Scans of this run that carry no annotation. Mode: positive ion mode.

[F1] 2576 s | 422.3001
209.0145[8]
239.0785[8]
360.7951[9]
361.9677[7]
363.0432[9]
403.0476[12]
404.1082[10]
404.9617[20]
406.1196[7]
420.0916[100]

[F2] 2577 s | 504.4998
248.9911[37]
250.9204[13]
277.0007[80]
278.0250[13]
291.0345[9]
292.9349[100]
384.0408[9]
484.8696[8]
485.9605[8]
486.9298[17]

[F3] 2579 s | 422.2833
239.1437[9]
361.0930[13]
362.9596[9]
376.1897[7]
376.8321[14]
384.8586[8]
402.9207[24]
404.1302[11]
405.1725[19]
420.0126[100]

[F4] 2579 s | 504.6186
248.9850[30]
251.0006[13]
277.0071[61]
278.0363[10]
292.9180[100]
384.0612[12]
484.8840[8]
485.8999[8]
486.9350[15]
503.1028[8]

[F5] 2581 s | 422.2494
239.0124[20]
361.0416[26]
362.9761[13]
375.9875[17]
377.0123[12]
384.9554[11]
403.0168[34]
405.0775[28]
420.0426[100]
422.2519[89]

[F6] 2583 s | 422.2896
239.0437[19]
360.9229[10]
361.9822[12]
363.1545[11]
376.0432[8]
377.1833[9]
403.0983[29]
403.8975[7]
405.0158[33]
420.0972[100]

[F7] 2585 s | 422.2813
209.0413[8]
239.1160[21]
360.9292[24]
361.8903[9]
363.0287[12]
374.8634[12]
403.0424[11]
404.9388[34]
405.9710[8]
420.0952[100]

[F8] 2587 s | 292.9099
221.0118[4]
231.2408[7]
233.0425[11]
235.0986[11]
238.9039[10]
256.9188[100]
257.8670[7]
273.2211[4]
276.1037[10]
290.8817[50]

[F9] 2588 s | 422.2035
148.9475[11]
239.1178[14]
360.9311[24]
362.8924[11]
384.8298[12]
402.0531[10]
403.0984[23]
404.4857[24]
405.1292[20]
420.1073[100]

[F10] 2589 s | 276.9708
199.1561[12]
216.8754[100]
231.1042[15]
241.2607[5]
258.8764[7]
276.9703[4]

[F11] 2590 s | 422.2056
239.0110[9]
360.8641[18]
361.9646[8]
375.9576[14]
384.6544[8]
402.1289[6]
403.0269[17]
403.9402[10]
405.1300[26]
419.9716[100]

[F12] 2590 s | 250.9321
145.0343[3]
186.9956[4]
190.1912[2]
230.9413[17]
231.7439[12]
249.1268[100]

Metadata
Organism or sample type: Natronocalculus amylovorans
MS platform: LTQ XL
Study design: Intact polar lipids of halo(alkali)philic archaea from hypersaline lakes were profiled, one run per strain. The design is a survey of lipid composition across species, with no experimental treatment.
Setting: hypersaline lake isolate
Material: archaeal biomass lipid extract
Dataset: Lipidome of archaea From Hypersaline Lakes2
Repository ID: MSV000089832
